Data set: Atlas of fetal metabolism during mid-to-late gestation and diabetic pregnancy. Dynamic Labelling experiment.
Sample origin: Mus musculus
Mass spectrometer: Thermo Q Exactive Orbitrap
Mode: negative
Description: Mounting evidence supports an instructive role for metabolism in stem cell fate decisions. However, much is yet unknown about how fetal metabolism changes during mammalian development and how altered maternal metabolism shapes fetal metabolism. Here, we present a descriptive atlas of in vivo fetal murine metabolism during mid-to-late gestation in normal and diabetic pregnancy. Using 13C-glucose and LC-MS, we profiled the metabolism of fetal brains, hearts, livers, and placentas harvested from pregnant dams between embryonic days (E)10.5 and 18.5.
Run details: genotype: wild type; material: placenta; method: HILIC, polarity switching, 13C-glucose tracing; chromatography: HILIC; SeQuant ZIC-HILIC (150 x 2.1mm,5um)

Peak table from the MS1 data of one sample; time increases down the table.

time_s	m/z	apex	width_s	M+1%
729	250.0359	1.2e4	23	-
733	167.9431	1.2e4	20	-
733	164.0340	1.0e4	87	-
736	341.1906	1.8e5	20	13
736	363.1727	2.2e4	20	-
736	154.9524	1.2e4	16	-
736	284.0232	1.1e4	13	-
736	96.9913	8.0e3	26	-
739	173.9562	2.1e5	53	15
739	301.0497	2.0e5	23	-
739	156.0765	1.8e5	16	-
739	391.1788	1.6e5	16	-
739	174.9534	1.5e5	53	-
739	155.9456	1.5e5	53	-
739	293.0625	1.4e5	20	-
739	384.1911	1.3e5	16	17
739	156.9428	9.0e4	53	-
739	362.1469	8.3e4	20	-
739	211.0592	7.2e4	20	-
739	413.1605	7.1e4	16	-
739	279.0678	7.0e4	16	-
739	347.2148	6.9e4	16	-
739	174.1005	6.7e4	20	-
739	315.0442	6.5e4	20	-
739	341.0419	6.5e4	23	-
739	384.1287	4.4e4	20	-
739	284.0710	3.8e4	20	-
739	455.0131	3.6e4	16	-
739	407.0138	3.5e4	23	-
739	343.0622	3.4e4	93	-
739	271.0806	3.3e4	16	-
739	194.0326	3.1e4	16	-
739	365.1908	2.9e4	16	-
739	476.9949	2.4e4	16	-
739	407.0472	2.3e4	16	-
739	136.9350	2.0e4	180	-
739	377.0362	2.0e4	13	-
739	357.0158	1.9e4	13	-
739	295.0415	1.8e4	13	-
739	244.0782	1.7e4	13	-
739	371.0391	1.6e4	13	-
739	199.0601	1.5e4	236	-
739	258.0811	1.4e4	13	-
739	347.0683	1.4e4	16	-
739	377.0184	1.4e4	13	-
739	447.0058	1.0e4	13	-
739	97.0281	9.9e3	23	-
739	185.0443	9.5e3	136	-
742	317.0235	5.3e4	23	-
742	251.0518	4.5e4	20	-
742	485.0245	3.8e4	16	-
742	337.0262	3.7e4	26	-
742	388.8905	2.7e4	43	-
742	231.0619	2.6e4	17	-
742	385.0319	2.6e4	16	-
742	355.0555	2.3e4	36	-
742	369.0502	1.7e4	13	-
742	588.9548	1.7e4	13	-
742	424.1213	1.6e4	16	-
742	417.0288	1.5e4	13	-
742	131.0700	1.3e4	223	-
742	149.0594	1.3e4	276	-
742	367.0216	1.2e4	13	-
742	350.0420	9.4e3	13	-
746	165.0180	1.2e5	23	-
746	209.0080	9.4e4	17	-
746	172.9913	1.3e4	187	-
746	264.1598	9.8e3	203	-
746	171.9990	9.7e3	69	-
749	538.1363	4.7e4	16	-
749	560.1178	3.6e4	13	-
749	297.2426	1.2e4	147	-
749	467.1395	1.1e4	118	-
749	173.0807	1.0e4	150	-
749	122.0315	9.2e3	23	-
752	216.0503	1.8e5	13	-
752	406.9011	1.8e5	143	-
752	284.0405	1.5e5	13	-
752	358.0171	9.1e4	17	-
752	424.0348	8.3e4	13	-
752	172.0602	7.6e4	17	-
752	407.9887	7.3e4	17	-
752	462.0029	5.6e4	13	-
752	553.1306	5.3e4	13	-
752	401.9808	5.1e4	13	-
752	483.9846	4.2e4	13	-
752	294.9926	3.4e4	17	-
752	176.8941	2.8e4	57	-
752	484.8781	1.8e4	109	-
752	492.8641	1.6e4	36	-
752	88.9866	1.5e4	13	-
752	510.8745	1.3e4	143	-
752	155.0700	1.2e4	203	-
752	177.0908	1.1e4	213	-
752	195.0320	9.5e3	13	-
752	128.0703	9.0e3	16	-
755	386.0070	2.1e5	17	-
755	117.9273	1.2e5	109	-
755	192.9102	8.3e4	71	-
755	379.9990	6.8e4	13	-
